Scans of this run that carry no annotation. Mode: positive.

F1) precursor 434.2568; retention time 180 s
#MZ	relative abundance
86.0957	0.226
88.0396	0.302
140.0655	0.174
169.1028	0.264
181.1011	0.194
185.1165	0.201
292.2009	0.170
311.2011	0.306
315.0788	0.177
329.2121	0.375
372.1521	0.191
415.2023	0.181
417.2143	0.160
434.2541	1.000

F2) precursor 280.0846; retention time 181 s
#MZ	relative abundance
85.0303	0.113
124.0793	0.110
142.0467	0.107
181.0416	0.313
182.0503	0.303
210.1019	0.130
221.1567	0.120
223.0859	0.100
234.0810	0.457
235.1320	0.207
241.1057	0.140
262.0712	0.137
269.1615	0.153
280.0843	1.000

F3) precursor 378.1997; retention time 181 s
#MZ	relative abundance
116.0693	0.061
120.0764	0.054
145.0999	0.064
196.1215	0.051
207.0982	0.055
235.1395	0.077
245.1257	0.052
263.1378	0.201
264.1412	0.052
265.1191	0.062
363.2128	0.095
376.1776	0.176
376.2225	0.252
378.1985	1.000

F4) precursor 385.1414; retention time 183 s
#MZ	relative abundance
116.0704	0.087
120.0773	0.021
124.0749	0.073
126.0535	0.029
180.1001	0.744
181.1045	0.095
245.1218	0.029
273.1205	0.053
303.1690	1.000
304.1725	0.211

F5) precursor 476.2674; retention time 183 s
#MZ	relative abundance
84.0462	0.138
130.0498	1.000
136.0772	0.060
229.1177	0.055
229.1512	0.059
312.1997	0.041
329.2114	0.048
331.2117	0.042
357.0847	0.049
357.2070	0.045
375.0970	0.059
393.1192	0.051
474.2216	0.088
476.2644	0.323

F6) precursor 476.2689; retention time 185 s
#MZ	relative abundance
84.0448	0.069
130.0490	1.000
131.0567	0.050
183.1127	0.046
213.1225	0.050
227.1431	0.054
229.1225	0.044
229.1517	0.075
245.1281	0.048
303.1671	0.058
329.2131	0.094
473.2236	0.046
473.2662	0.066
476.2706	0.418

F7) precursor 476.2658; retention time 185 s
#MZ	relative abundance
84.0430	0.052
130.0496	1.000
211.1443	0.052
229.1506	0.076
263.1388	0.094
303.1726	0.047
329.2130	0.103
358.2036	0.049
374.1792	0.045
375.1002	0.101
467.7419	0.048
473.2609	0.078
474.2584	0.109
476.2648	0.335

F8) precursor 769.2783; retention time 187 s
#MZ	relative abundance
124.0756	0.073
180.1009	0.726
181.1066	0.076
303.1686	1.000
304.1730	0.177
305.1795	0.026
385.1390	0.164
386.1509	0.039
410.1700	0.058
605.3329	0.142
606.3366	0.059
687.3179	0.068
688.3195	0.036
769.2878	0.026

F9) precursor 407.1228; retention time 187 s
#MZ	relative abundance
116.0693	0.241
146.0540	0.135
198.0596	0.071
202.0811	0.353
203.0877	0.103
217.1237	0.074
245.1222	0.078
265.1507	0.117
313.1094	0.107
325.1511	1.000
326.1515	0.213
327.1612	0.079
357.1197	0.073
388.1861	0.141

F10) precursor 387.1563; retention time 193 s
#MZ	relative abundance
116.0706	0.072
120.0798	0.038
121.0864	0.036
124.0756	0.065
126.0932	0.072
180.1006	1.000
181.1057	0.093
273.1176	0.041
303.1690	0.152
304.1721	0.035
305.1840	0.187
385.1295	0.041
385.1754	0.073
385.2154	0.044

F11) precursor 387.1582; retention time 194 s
#MZ	relative abundance
116.0691	0.046
134.0965	0.110
138.0915	0.030
180.1016	1.000
181.1050	0.056
213.1259	0.065
273.1224	0.073
303.1694	0.124
304.1740	0.040
305.1839	0.184
384.6990	0.036
385.1398	0.032
385.1807	0.044
385.2191	0.068

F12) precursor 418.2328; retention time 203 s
#MZ	relative abundance
116.0715	0.068
130.0660	0.046
196.1308	0.059
205.0972	0.048
213.1561	0.071
227.1163	0.182
228.1280	0.047
229.1551	0.099
310.0824	0.044
321.1797	0.096
398.1727	0.081
416.1655	0.054
416.2556	0.054
418.2313	1.000

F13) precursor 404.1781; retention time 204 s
#MZ	relative abundance
116.0714	0.100
138.0542	0.083
143.0879	0.049
163.1162	0.053
173.1304	0.079
189.1211	0.066
229.1532	1.000
230.1566	0.071
245.1257	0.049
273.1189	0.099
307.1242	0.048
386.1719	0.125
387.1771	0.053
404.1774	0.535

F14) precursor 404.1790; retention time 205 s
#MZ	relative abundance
116.0722	0.046
202.1218	0.068
215.1355	0.035
229.1537	1.000
230.1138	0.104
230.1552	0.119
358.1760	0.030
367.2178	0.034
369.2435	0.055
385.2299	0.063
386.1726	0.074
387.2432	0.041
402.2091	0.057
404.1811	0.136

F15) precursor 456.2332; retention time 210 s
#MZ	relative abundance
116.0711	1.000
169.1382	0.177
214.1047	0.231
273.1117	0.112
282.1611	0.114
288.1937	0.104
308.1422	0.145
341.1689	0.422
342.1775	0.112
437.2441	0.133
453.2099	0.363
453.2739	0.110
454.2176	0.212
456.2330	0.243

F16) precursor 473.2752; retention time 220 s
#MZ	relative abundance
120.0825	0.344
173.0974	0.281
184.0997	0.509
195.1113	0.263
212.0938	0.594
217.1325	0.348
293.2090	0.272
333.1695	0.326
345.1778	0.674
355.2213	0.286
453.2829	0.281
470.2686	1.000
471.2703	0.732
473.2792	0.938

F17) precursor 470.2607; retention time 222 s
#MZ	relative abundance
84.0838	0.085
126.0910	0.097
133.1013	0.147
211.1229	0.107
285.1593	0.195
286.1629	0.090
295.2243	0.178
343.1626	0.146
344.1700	0.541
345.1796	0.799
346.1955	0.161
451.3301	0.104
468.2524	0.457
470.2644	1.000

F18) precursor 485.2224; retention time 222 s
#MZ	relative abundance
159.0878	0.281
203.0456	0.663
259.1230	0.450
345.1409	0.445
349.2145	0.260
367.2252	0.764
385.2366	0.790
386.2390	0.315
395.3012	0.260
403.2453	0.684
404.2530	0.256
466.3303	0.252
483.2999	0.382
485.2295	1.000

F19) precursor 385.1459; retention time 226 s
#MZ	relative abundance
121.0999	0.051
155.0877	0.057
195.0598	0.068
213.0759	0.096
227.1084	0.078
253.1908	0.061
281.0984	0.126
299.1103	0.154
301.1499	0.224
302.1512	0.085
349.2075	0.060
383.1486	0.077
383.1990	0.077
385.1440	1.000

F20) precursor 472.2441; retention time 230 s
#MZ	relative abundance
124.0765	0.048
130.0481	0.109
168.0656	0.079
180.1012	1.000
181.1045	0.096
277.2151	0.059
303.1665	0.394
304.1664	0.052
347.1614	0.182
351.1814	0.081
451.1676	0.131
470.2023	0.066
470.2672	0.080
472.2442	0.601

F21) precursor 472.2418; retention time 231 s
#MZ	relative abundance
130.0488	0.114
171.1147	0.096
180.0997	1.000
181.1022	0.102
189.1119	0.109
245.0969	0.124
303.1674	0.410
347.1614	0.510
351.1847	0.150
387.1089	0.097
451.1671	0.360
470.2368	0.099
470.2659	0.146
472.2428	0.909

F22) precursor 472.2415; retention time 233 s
#MZ	relative abundance
124.0732	0.043
130.0496	0.040
168.0664	0.098
180.1000	1.000
181.1021	0.115
229.0753	0.043
295.2303	0.049
303.1669	0.211
347.1587	0.383
348.1585	0.047
351.1838	0.051
451.1703	0.118
452.1751	0.045
472.2423	0.685

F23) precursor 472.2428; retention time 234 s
#MZ	relative abundance
124.0743	0.038
138.0904	0.033
168.0645	0.050
180.1007	1.000
181.1044	0.131
295.2234	0.023
303.1685	0.295
304.1726	0.060
347.1588	0.389
348.1603	0.042
451.1665	0.067
452.1658	0.021
470.2332	0.023
472.2429	0.644

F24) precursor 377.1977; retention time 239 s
#MZ	relative abundance
99.0811	0.574
151.1120	0.262
163.1120	0.221
179.1431	0.228
180.1002	0.208
227.1246	0.218
245.1356	0.235
277.2129	1.000
278.2140	0.203
295.2247	0.740
297.2212	0.213
325.2139	0.211
359.1865	0.235
375.2108	0.243

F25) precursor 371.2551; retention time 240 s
#MZ	relative abundance
81.0715	0.267
86.0970	0.333
119.0841	0.271
157.1010	0.198
159.1132	0.190
197.1283	0.225
211.1496	0.188
327.1863	0.188
351.2222	0.326
353.2393	0.679
354.2480	0.343
355.2661	0.326
369.2386	0.328
371.2592	1.000

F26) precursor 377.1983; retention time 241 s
#MZ	relative abundance
99.0836	0.190
131.0634	0.220
135.1146	0.250
191.1091	0.199
209.1142	0.337
227.1285	0.365
257.1581	0.184
277.2145	1.000
278.2193	0.169
279.1331	0.184
295.2243	0.735
359.2043	0.169
375.2359	0.241
377.1983	0.178

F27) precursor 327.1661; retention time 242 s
#MZ	relative abundance
86.0969	0.065
93.9244	0.082
171.0907	0.063
202.0874	0.092
222.0619	0.089
227.1306	0.085
245.1454	0.082
271.1683	0.084
293.2123	0.162
307.1873	0.067
325.1485	0.128
325.1979	0.101
325.2289	0.106
327.1667	1.000

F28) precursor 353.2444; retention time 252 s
#MZ	relative abundance
105.0701	0.431
117.0722	0.266
121.1032	0.293
123.1180	0.266
137.0587	0.266
143.0838	0.266
198.1066	0.282
211.1491	0.394
213.1610	0.351
237.1768	0.500
317.2148	0.266
333.2105	0.271
335.2220	0.351
351.2162	1.000

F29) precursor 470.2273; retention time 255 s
#MZ	relative abundance
131.0845	0.086
345.1431	1.000
346.1471	0.232
353.2473	0.085
415.3267	0.102
429.2576	0.084
433.3215	0.127
453.2996	0.167
454.2244	0.093
467.2680	0.136
468.2030	0.091
468.2524	0.131
468.3051	0.084
470.2249	0.535

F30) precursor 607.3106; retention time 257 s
#MZ	relative abundance
124.0752	0.110
180.1020	1.000
233.0992	0.084
301.1513	0.119
303.1682	0.758
304.1696	0.244
307.1976	0.086
315.1300	0.114
317.1485	0.756
482.2273	0.156
604.3380	0.087
605.2797	0.164
605.3339	0.089
607.3166	0.618

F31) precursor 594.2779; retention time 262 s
#MZ	relative abundance
124.0430	0.583
167.0936	0.318
299.1724	0.463
319.2380	0.324
337.2454	0.516
343.1637	1.000
344.1711	0.469
460.2878	0.778
461.2928	0.309
478.2955	0.417
496.3088	0.648
591.3209	0.954
592.3217	0.516
594.2722	0.318

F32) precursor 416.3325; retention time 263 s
#MZ	relative abundance
136.1221	0.122
137.0944	0.193
183.1152	0.116
253.1951	0.146
271.2019	0.246
301.1749	0.156
379.2020	0.164
397.3051	0.212
400.2243	0.167
414.1564	0.146
414.2371	0.230
414.2732	0.143
414.3261	0.373
416.3365	1.000

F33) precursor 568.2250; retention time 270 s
#MZ	relative abundance
393.2108	0.212
411.2202	0.620
412.2214	0.180
427.2167	0.081
429.2302	0.504
430.2360	0.119
445.2277	0.149
447.2411	0.277
465.2453	0.096
527.1961	0.641
528.1992	0.199
543.1946	0.182
545.2072	1.000
546.2104	0.264

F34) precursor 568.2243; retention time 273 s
#MZ	relative abundance
373.2721	0.051
393.2094	0.204
411.2179	0.408
412.2224	0.157
429.2279	0.208
430.2342	0.100
447.2386	0.200
465.2549	0.084
509.1893	0.069
527.1982	0.534
528.1981	0.139
545.2086	1.000
546.2122	0.209
547.2111	0.059

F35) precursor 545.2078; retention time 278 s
#MZ	relative abundance
355.2673	0.109
356.2607	0.088
373.2712	0.138
374.2809	0.085
411.2155	0.082
411.2855	0.171
429.2974	1.000
430.3036	0.174
447.2314	0.083
447.3038	0.124
489.3203	0.099
527.1953	0.187
543.2921	0.084
545.2050	0.314

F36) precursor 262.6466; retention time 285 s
#MZ	relative abundance
81.0724	0.201
159.1134	0.398
170.0742	0.338
177.0876	0.151
179.0820	0.174
206.1120	0.381
213.1610	0.191
215.1161	0.184
224.1223	1.000
233.1293	0.960
242.1362	0.388
251.1377	0.331
254.1453	0.288
261.1358	0.164

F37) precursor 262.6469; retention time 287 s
#MZ	relative abundance
175.0268	0.179
196.0922	0.238
206.1129	0.297
215.1157	0.813
217.0746	0.165
223.1146	0.179
224.1209	0.626
232.2488	0.198
233.1292	1.000
237.0737	0.183
242.1327	0.231
245.1322	0.176
251.9452	0.190
261.1298	0.352

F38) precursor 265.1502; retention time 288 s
#MZ	relative abundance
147.1149	0.127
177.0863	0.328
183.0865	0.163
184.0969	0.173
193.0346	0.117
201.1636	0.117
203.0585	0.140
215.1205	0.198
224.1239	1.000
233.1293	0.779
242.1347	0.280
251.1337	0.117
254.1438	0.292
263.1470	0.668

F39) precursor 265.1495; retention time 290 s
#MZ	relative abundance
79.0559	0.201
121.1006	0.121
159.1214	0.118
188.0944	0.121
198.0450	0.242
206.1109	0.153
215.1211	0.331
224.1237	0.608
233.1273	1.000
242.1365	0.309
245.1399	0.542
251.1389	0.188
254.1411	0.449
263.1556	0.277

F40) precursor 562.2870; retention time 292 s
#MZ	relative abundance
209.1308	0.177
213.1612	0.191
319.2424	0.129
337.2511	0.260
338.2481	0.151
428.2961	0.957
429.3006	0.368
446.3093	0.450
447.3158	0.223
464.3195	1.000
465.3228	0.145
482.3291	0.715
483.3315	0.177
562.2884	0.190

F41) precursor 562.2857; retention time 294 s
#MZ	relative abundance
75.0277	0.484
147.1175	0.246
159.1182	0.274
173.1297	0.367
209.1344	0.363
319.2473	0.403
337.2488	0.645
380.2863	0.254
428.2970	0.932
429.2953	0.468
446.3050	0.738
464.3183	0.831
482.3243	1.000
483.3302	0.262

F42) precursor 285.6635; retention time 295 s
#MZ	relative abundance
169.1012	0.214
196.0902	0.268
206.1134	0.593
207.1122	0.224
215.1186	0.925
224.1243	0.600
225.1310	0.247
233.1295	1.000
251.1398	0.868
260.1454	0.868
263.1500	0.230
272.1540	0.712
274.1571	0.193
283.1640	0.298

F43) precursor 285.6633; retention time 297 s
#MZ	relative abundance
164.0728	0.168
206.1104	0.253
215.1183	0.606
224.1232	1.000
233.1299	0.692
242.1338	0.361
245.1375	0.201
251.1411	0.380
254.1417	0.261
260.1431	0.564
263.1463	0.183
272.1537	0.637
274.1518	0.226
283.1615	0.269

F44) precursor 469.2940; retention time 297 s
#MZ	relative abundance
355.2603	0.710
410.2600	0.564
410.7551	0.263
411.2171	0.376
419.2599	0.684
419.7618	0.332
428.2667	0.284
429.2314	0.518
437.2748	0.391
446.2785	0.654
447.2403	1.000
457.7861	0.933
458.2839	0.302
465.2500	0.936

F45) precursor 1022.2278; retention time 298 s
#MZ	relative abundance
337.2491	0.118
355.2621	1.000
356.2643	0.289
357.2688	0.043
373.2721	0.941
374.2761	0.231
375.2802	0.038
391.2824	0.224
392.2845	0.068
409.2944	0.071
410.2962	0.033
817.5804	0.544
818.5867	0.252
819.5859	0.081

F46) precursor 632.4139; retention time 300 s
#MZ	relative abundance
145.1011	0.097
159.1139	0.111
355.2641	0.605
356.2709	0.129
373.2641	0.331
393.2050	0.095
411.2217	0.198
412.2296	0.101
427.2053	0.088
429.2285	0.228
447.2376	0.245
448.2388	0.119
465.2502	0.088
632.4134	1.000

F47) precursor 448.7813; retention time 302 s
#MZ	relative abundance
159.1149	0.323
332.1887	0.218
337.2525	0.274
353.2465	0.171
355.2598	0.763
373.2687	0.494
410.2542	0.200
411.2150	0.347
413.3085	0.223
429.2330	0.381
431.3397	0.252
437.2700	0.225
446.2660	0.494
447.2415	1.000

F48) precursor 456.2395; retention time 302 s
#MZ	relative abundance
117.0719	0.086
133.0972	0.100
164.1087	0.127
175.1215	0.098
222.1074	0.145
344.2173	0.176
360.2117	0.121
362.2316	0.812
363.2325	0.189
390.2208	0.115
408.2379	0.235
453.2558	0.110
454.2603	0.161
456.2433	1.000

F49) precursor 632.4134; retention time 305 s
#MZ	relative abundance
135.1154	0.296
161.1320	0.300
337.2501	0.312
353.2436	0.338
355.2653	0.727
356.2735	0.346
373.2729	1.000
374.2701	0.527
445.2232	0.404
447.2573	0.250
463.2507	0.323
465.2487	0.412
481.2447	0.666
632.4197	0.777

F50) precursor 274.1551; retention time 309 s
#MZ	relative abundance
92.0604	0.264
131.9738	0.357
160.9900	0.264
167.0963	0.271
195.1324	0.279
205.1044	0.343
215.1179	0.664
224.1239	1.000
233.1352	0.543
239.1591	0.400
250.1411	0.507
256.1599	0.371
263.1526	0.543
272.1753	0.293

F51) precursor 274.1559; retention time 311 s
#MZ	relative abundance
162.1991	0.298
186.0968	0.412
199.0389	0.389
215.1242	0.710
224.1191	0.412
233.1273	1.000
242.1281	0.351
243.1046	0.481
250.1329	0.542
251.1445	0.481
255.1616	0.313
256.1489	0.588
260.1490	0.893
272.1556	0.947

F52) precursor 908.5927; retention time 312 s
#MZ	relative abundance
126.0219	0.046
208.0626	0.048
215.1787	0.045
321.2547	0.057
339.2680	0.113
340.2722	0.036
464.2823	1.000
465.2853	0.280
466.2802	0.074
482.2934	0.196
483.2987	0.056
500.3021	0.845
501.3067	0.227
502.3063	0.070

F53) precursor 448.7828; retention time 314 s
#MZ	relative abundance
355.2600	0.514
411.2222	0.329
413.3080	0.242
419.2598	0.246
428.2614	0.256
429.2296	0.507
430.2360	0.275
436.2627	0.256
437.2776	0.667
437.7708	0.477
446.2761	0.962
446.7781	0.650
447.2425	1.000
447.2746	0.676

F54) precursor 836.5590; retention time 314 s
#MZ	relative abundance
353.2423	0.076
355.2624	0.177
371.2562	0.091
373.2718	0.165
389.2669	0.190
425.2872	0.079
426.3246	0.117
429.2582	0.081
431.2760	1.000
432.2798	0.241
632.4138	0.291
632.9153	0.223
633.4189	0.114
633.9157	0.076

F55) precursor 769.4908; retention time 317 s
#MZ	relative abundance
81.0716	0.024
123.1165	0.025
137.1315	0.035
159.1111	0.025
209.1525	0.031
277.2151	0.030
279.2305	1.000
280.2341	0.141
337.2548	0.025
355.2610	0.136
356.2573	0.040
373.2727	0.180
374.2719	0.030
391.2857	0.050

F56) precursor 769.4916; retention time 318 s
#MZ	relative abundance
123.1160	0.031
137.1328	0.038
149.1292	0.027
209.1522	0.031
279.2308	1.000
280.2340	0.205
337.2497	0.027
355.2619	0.160
356.2691	0.040
363.2248	0.029
371.2502	0.024
373.2744	0.142
374.2781	0.046
391.2820	0.085

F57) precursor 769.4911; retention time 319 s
#MZ	relative abundance
81.0723	0.071
137.1323	0.080
209.1538	0.064
279.2299	1.000
280.2323	0.224
353.2444	0.079
355.2629	0.259
356.2611	0.057
371.2559	0.138
373.2712	0.187
389.2706	0.064
391.2880	0.065
407.2829	0.074
409.3008	0.040

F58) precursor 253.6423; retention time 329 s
#MZ	relative abundance
83.0876	0.204
97.0901	0.229
170.0724	0.465
183.0801	0.299
196.1722	0.325
199.0663	0.248
214.0919	0.318
215.1156	0.299
224.1216	1.000
233.1266	0.975
241.1205	0.217
242.1303	0.611
245.1408	0.268
251.1395	0.388

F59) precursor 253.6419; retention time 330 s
#MZ	relative abundance
81.0591	0.124
157.0685	0.124
165.0917	0.190
169.0745	0.146
170.0816	0.341
203.0558	0.190
215.1217	0.588
217.0703	0.164
224.1235	1.000
225.1253	0.279
226.1122	0.128
229.0702	0.146
242.1311	0.363
251.1397	0.412

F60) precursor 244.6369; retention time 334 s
#MZ	relative abundance
81.0699	0.043
83.0898	0.047
115.0549	0.042
131.0857	0.043
150.9781	0.044
170.0742	0.051
172.1201	0.048
174.0866	0.041
197.1052	0.042
215.1233	0.104
224.1251	0.398
233.1296	0.425
234.1311	0.067
242.1340	1.000

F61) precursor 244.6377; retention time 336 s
#MZ	relative abundance
81.0704	0.113
105.0691	0.065
141.0251	0.101
159.1133	0.076
170.0757	0.076
196.0920	0.087
203.0998	0.135
213.8977	0.071
215.1171	0.129
224.1255	0.688
233.0999	0.067
233.1286	1.000
235.1181	0.065
242.1324	0.802

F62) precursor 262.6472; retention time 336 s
#MZ	relative abundance
148.8112	0.119
150.0636	0.102
163.0779	0.109
183.0867	0.146
194.0973	0.092
206.1158	0.097
215.1154	0.253
224.1240	0.876
233.1292	1.000
242.1325	0.948
251.1353	0.191
254.1494	0.097
259.1390	0.117
261.1266	0.213

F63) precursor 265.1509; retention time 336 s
#MZ	relative abundance
107.0848	0.137
169.0663	0.071
170.0747	0.088
190.0908	0.077
206.1118	0.138
215.1169	0.116
224.1236	0.782
233.1283	0.837
242.1320	1.000
243.1391	0.062
251.1404	0.130
254.1440	0.178
255.0886	0.075
263.1479	0.096

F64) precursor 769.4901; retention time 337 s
#MZ	relative abundance
245.1533	0.048
247.1667	0.049
261.1809	0.063
279.2288	0.306
280.2339	0.072
355.2617	0.907
356.2640	0.213
357.2770	0.082
359.1802	0.042
373.2719	1.000
374.2762	0.296
375.2790	0.041
391.2825	0.117
769.4913	0.038

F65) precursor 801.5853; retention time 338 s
#MZ	relative abundance
195.1362	0.031
245.1526	0.033
247.1661	0.031
337.2495	0.046
355.2618	1.000
356.2645	0.260
357.2686	0.053
371.2583	0.030
373.2725	0.995
374.2746	0.271
375.2797	0.042
391.2821	0.198
392.2861	0.047
409.2975	0.044

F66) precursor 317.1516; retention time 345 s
#MZ	relative abundance
119.1261	0.097
120.0851	0.136
135.1159	0.145
156.8365	0.109
180.1004	1.000
181.1035	0.171
204.0375	0.174
222.0393	0.189
224.0555	0.233
240.0515	0.283
270.1137	0.127
273.1445	0.094
278.1425	0.153
303.2364	0.097

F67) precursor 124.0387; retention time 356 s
#MZ	relative abundance
107.0602	0.037
124.0381	1.000

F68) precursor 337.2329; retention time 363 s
#MZ	relative abundance
91.0560	0.137
130.9991	0.096
184.0746	0.113
203.1771	0.094
239.0853	0.086
300.2974	0.094
316.1135	0.091
319.1959	0.091
327.6852	0.166
330.0766	0.091
335.2188	0.622
335.2516	0.180
335.3011	0.182
337.2349	1.000

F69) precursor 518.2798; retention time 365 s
#MZ	relative abundance
353.2456	0.105
355.2601	0.153
373.2710	0.107
395.2254	0.137
413.2360	0.384
414.2429	0.088
431.2455	0.429
432.2462	0.129
449.2582	0.485
467.2661	0.542
468.2539	0.111
495.2625	1.000
496.2669	0.201
515.3419	0.083

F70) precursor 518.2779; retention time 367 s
#MZ	relative abundance
395.2256	0.198
413.2339	0.474
414.2380	0.095
431.2448	0.466
432.2526	0.119
449.2567	0.433
450.2603	0.100
467.2680	0.399
468.2700	0.129
495.2611	1.000
496.2665	0.110
513.2665	0.116
515.3469	0.146
516.3151	0.113

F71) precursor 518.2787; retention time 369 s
#MZ	relative abundance
132.1011	0.253
413.2440	0.245
429.2283	0.173
431.2455	0.543
447.2373	0.427
449.2592	0.253
465.2560	0.469
467.2696	0.309
493.2434	0.260
495.2654	1.000
496.2578	0.227
515.2883	0.253
515.3587	0.370
516.3191	0.221

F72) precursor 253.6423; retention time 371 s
#MZ	relative abundance
171.0988	0.272
177.0842	0.272
181.1090	0.323
196.0928	0.493
196.1154	0.419
197.1096	0.353
206.0769	0.272
210.0804	0.338
211.1104	0.309
215.1172	0.353
224.1229	1.000
225.1323	0.257
233.1317	0.868
240.9221	0.265

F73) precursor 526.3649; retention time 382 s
#MZ	relative abundance
123.1173	0.032
135.1166	0.046
142.0257	1.000
147.1162	0.036
159.1170	0.033
161.1320	0.037
215.1793	0.032
217.1931	0.033
255.2070	0.058
283.2421	0.036
367.3359	0.153
368.3357	0.050
385.3446	0.138
386.3415	0.039

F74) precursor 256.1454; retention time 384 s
#MZ	relative abundance
118.0708	0.121
162.0606	0.131
174.0806	0.117
184.0972	0.138
203.0611	0.156
213.1627	0.117
215.1183	0.195
224.1236	0.627
232.1128	0.167
233.1292	1.000
234.1512	0.152
236.1299	0.170
244.1367	0.121
245.1412	0.241

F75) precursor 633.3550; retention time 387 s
#MZ	relative abundance
85.0276	0.043
119.0856	0.038
126.0203	0.036
147.1171	0.038
163.0987	0.035
173.1347	0.053
304.1541	0.037
316.2067	0.037
353.2489	0.038
505.2621	0.038
549.4788	0.040
631.3624	0.116
631.4316	0.036
633.3531	1.000

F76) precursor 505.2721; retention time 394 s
#MZ	relative abundance
116.0165	0.148
131.0854	0.131
133.1000	0.148
149.0954	0.101
162.0207	0.513
173.1370	0.110
179.0462	0.710
469.3190	0.112
502.2932	0.159
502.3518	0.244
503.2903	0.157
503.3315	0.314
503.3711	0.923
505.2669	1.000

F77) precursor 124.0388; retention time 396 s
#MZ	relative abundance
107.0607	0.049
124.0389	1.000

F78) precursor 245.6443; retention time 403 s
#MZ	relative abundance
81.0709	0.278
159.0643	0.199
166.0642	0.176
177.0893	0.199
185.1052	0.188
190.0902	0.205
198.1059	0.188
216.1261	0.455
225.1264	0.494
233.1257	0.273
234.1354	1.000
236.1252	0.188
237.1390	0.483
243.1413	0.375

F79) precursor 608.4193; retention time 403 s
#MZ	relative abundance
161.1333	0.056
357.2784	0.838
358.2807	0.157
395.2260	0.118
413.2359	0.207
431.2462	0.254
432.2521	0.115
447.2416	0.060
449.2547	0.477
450.2587	0.095
467.2685	0.147
599.4112	0.097
599.9075	0.058
608.4208	1.000

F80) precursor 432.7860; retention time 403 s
#MZ	relative abundance
357.2774	0.954
358.2787	0.296
394.2572	0.080
395.2242	0.209
403.2672	0.279
412.2725	1.000
412.7750	0.293
413.2340	0.448
413.2745	0.114
414.2385	0.077
421.2770	0.585
421.7789	0.344
422.2810	0.110
431.2455	0.578

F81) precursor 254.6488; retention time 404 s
#MZ	relative abundance
130.0459	0.160
149.1279	0.184
170.0733	0.165
171.0811	0.175
178.0911	0.194
184.0938	0.143
198.1084	0.197
199.0614	0.124
207.1006	0.134
225.1313	0.915
233.1270	0.204
234.1372	1.000
243.1428	0.197
246.1463	0.211

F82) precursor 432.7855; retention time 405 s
#MZ	relative abundance
357.2768	0.629
358.2807	0.173
395.2267	0.106
403.2685	0.308
403.7678	0.137
412.2719	1.000
412.7748	0.357
413.2353	0.212
413.2737	0.103
414.2336	0.076
421.2780	0.833
421.7798	0.282
422.2781	0.118
431.2449	0.444

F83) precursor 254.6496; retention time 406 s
#MZ	relative abundance
81.0708	0.135
109.1032	0.122
161.0706	0.098
170.0778	0.130
178.0919	0.150
184.0901	0.147
197.1006	0.088
204.1109	0.132
209.0855	0.119
216.1256	0.178
225.1325	0.530
234.1370	1.000
241.0904	0.085
243.1414	0.298

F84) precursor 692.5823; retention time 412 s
#MZ	relative abundance
211.2087	0.028
252.2679	0.065
264.2681	0.063
282.2786	1.000
283.2817	0.214
300.2882	0.909
301.2917	0.149
302.2957	0.023
357.2730	0.136
358.2864	0.029
495.3038	0.021
690.4208	0.023

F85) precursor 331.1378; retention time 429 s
#MZ	relative abundance
81.0695	0.279
86.9558	0.393
102.9649	0.279
119.0854	0.314
163.1518	0.329
172.0744	0.293
174.9751	0.279
189.1634	0.493
288.1349	0.286
294.2808	0.522
313.1268	0.657
315.2360	0.629
329.2332	0.307
331.1393	1.000

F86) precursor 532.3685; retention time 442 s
#MZ	relative abundance
81.0711	0.098
195.0999	0.021
201.0663	0.079
202.0728	0.034
240.1279	0.025
245.1467	0.024
247.1039	0.023
258.0979	0.024
259.1116	0.032
260.1205	0.092
361.2875	0.023
471.2561	0.022
529.3222	0.079
532.3687	1.000

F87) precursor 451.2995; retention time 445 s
#MZ	relative abundance
155.0095	0.028
179.0476	0.066
216.0626	0.044
282.2786	0.148
283.2807	0.032
313.2725	1.000
314.2762	0.155
393.2403	0.050
436.2813	0.232
437.2823	0.031

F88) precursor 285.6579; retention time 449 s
#MZ	relative abundance
158.0415	0.596
166.9790	0.526
171.1254	0.649
172.9494	0.982
184.0751	1.000
193.0339	0.544
229.9789	0.754
240.1018	0.632
256.1228	0.947
264.7036	0.632
267.1378	0.860
269.2113	0.632
274.1370	0.632
277.1482	0.579

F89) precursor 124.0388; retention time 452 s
#MZ	relative abundance
80.0486	0.056
84.9611	0.061
124.0402	1.000

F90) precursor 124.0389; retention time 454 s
#MZ	relative abundance
80.0535	0.062
124.0385	1.000

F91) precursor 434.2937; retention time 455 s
#MZ	relative abundance
121.0987	0.140
163.0715	0.135
179.0322	0.345
253.1936	0.164
287.1953	0.148
299.2423	0.273
299.2638	0.351
300.2538	0.135
327.2716	0.146
399.2925	0.213
415.3161	0.140
417.2925	0.195
419.3172	0.158
434.2928	1.000

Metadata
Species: Mus musculus
Mass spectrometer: maXis
Extract: ethanol-water (9:1)
Genotype: Iga knockout
Treatment: high-fat diet
Health: FVB, NASH driven HCC, no IgA
Method: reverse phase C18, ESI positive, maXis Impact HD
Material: feces
Strain: FVB
Antibiotics: none
Time: 5 months
Title: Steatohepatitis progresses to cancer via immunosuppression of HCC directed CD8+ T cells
